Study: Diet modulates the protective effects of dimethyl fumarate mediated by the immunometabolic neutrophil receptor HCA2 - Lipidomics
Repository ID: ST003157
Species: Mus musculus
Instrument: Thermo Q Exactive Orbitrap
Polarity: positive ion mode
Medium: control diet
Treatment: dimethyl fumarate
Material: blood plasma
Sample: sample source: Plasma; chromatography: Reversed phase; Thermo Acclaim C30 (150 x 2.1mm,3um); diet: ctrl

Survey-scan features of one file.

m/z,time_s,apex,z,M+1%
1742.4400,1208,1.8e6,1,120
587.5029,1208,1.6e6,-,-
837.6931,1208,1.1e6,-,-
1003.7710,1211,8.8e6,1,64
832.7384,1211,7.0e6,1,55
1858.4967,1211,5.4e6,1,88
1883.5069,1211,4.0e6,1,79
1497.0529,1211,2.6e6,1,63
1471.0327,1211,2.4e6,1,84
1769.4578,1211,2.0e6,-,-
913.7259,1211,1.9e6,-,-
1794.4740,1211,1.6e6,1,88
1023.8812,1211,1.1e6,-,-
940.7457,1211,1.0e6,-,-
1819.4795,1211,8.9e5,-,-
1790.5215,1211,7.6e5,-,-
964.8071,1214,8.3e6,-,-
943.7122,1214,8.3e6,1,61
963.8100,1214,5.7e6,-,-
995.7298,1214,5.0e6,1,80
1853.5493,1214,4.5e6,1,108
965.8229,1214,3.7e6,-,-
1879.5577,1214,2.6e6,-,-
1131.7017,1214,2.0e6,-,-
966.8113,1214,2.0e6,-,-
1764.5047,1214,1.4e6,-,-
986.7046,1214,1.0e6,-,-
867.7446,1214,6.5e5,-,-
547.4716,1216,1.0e7,-,-
1730.4400,1216,9.2e6,-,-
960.8003,1216,8.0e6,-,-
794.7232,1216,7.7e6,1,53
1675.4742,1219,6.9e6,-,-
829.7265,1219,4.9e6,-,-
826.6964,1219,3.9e6,-,-
523.4717,1219,3.7e6,-,-
1050.8476,1219,1.9e6,-,-
940.8090,1222,8.9e6,1,49
919.7128,1222,5.8e6,1,52
677.5505,1222,1.3e6,-,-
914.7948,1224,8.5e6,1,44
939.8129,1224,7.4e6,-,-
893.7006,1224,5.2e6,1,73
971.7292,1224,4.9e6,1,44
945.7146,1227,4.7e6,1,59
933.7811,1227,2.7e6,-,-
1880.5665,1227,1.9e6,-,-
1835.5084,1230,1.0e7,1,170
1855.5651,1230,5.1e6,1,121
782.7245,1230,2.5e6,-,-
989.8293,1230,1.9e6,1,99
915.7399,1230,1.1e6,-,-
1860.5159,1233,5.3e6,1,129
561.4876,1233,4.7e6,-,-
808.7391,1233,4.5e6,1,60
563.5032,1233,3.7e6,-,-
969.7296,1233,1.8e6,-,-
1077.9289,1235,1.0e7,1,79
891.7418,1235,9.4e6,-,-
651.5342,1235,6.5e6,1,53
924.7045,1235,6.2e6,-,-
1026.8473,1235,5.5e6,1,68
966.8217,1235,5.2e6,-,-
909.7806,1235,4.0e6,-,-
587.5031,1235,3.6e6,-,-
537.4878,1235,2.4e6,-,-
653.5493,1235,2.3e6,1,52
893.7509,1235,2.3e6,-,-
1063.9138,1235,1.1e6,-,-
1051.9136,1238,8.3e6,1,69
1767.5329,1238,4.9e6,-,-
954.8296,1238,3.4e6,-,-
925.6746,1238,2.9e6,-,-
997.7435,1238,2.7e6,-,-
1107.7026,1238,1.5e6,-,-
833.7479,1241,8.7e6,-,-
962.8166,1241,8.3e6,-,-
1769.5437,1241,4.3e6,-,-
712.6026,1241,4.3e6,-,-
1002.8461,1244,7.9e6,1,74
796.7378,1244,5.8e6,1,71
1834.5903,1244,5.2e6,-,-
1679.5057,1246,9.8e6,1,111
629.5493,1249,1.0e7,-,-
941.8311,1249,7.6e6,1,62
1713.4795,1249,7.3e6,-,-
895.7188,1249,4.9e6,1,84
1684.4625,1249,3.7e6,1,105
973.7407,1249,3.2e6,-,-
1028.8610,1249,2.2e6,-,-
1860.6017,1249,2.0e6,-,-
575.4564,1249,1.3e6,-,-
947.7251,1251,6.3e6,1,39
922.7358,1251,2.2e6,-,-
573.4885,1251,1.8e6,-,-
869.7017,1251,1.5e6,-,-
1814.5354,1254,1.0e7,1,91
938.8162,1254,8.4e6,-,-
1840.5466,1254,4.4e6,-,-
1835.5928,1254,3.9e6,-,-
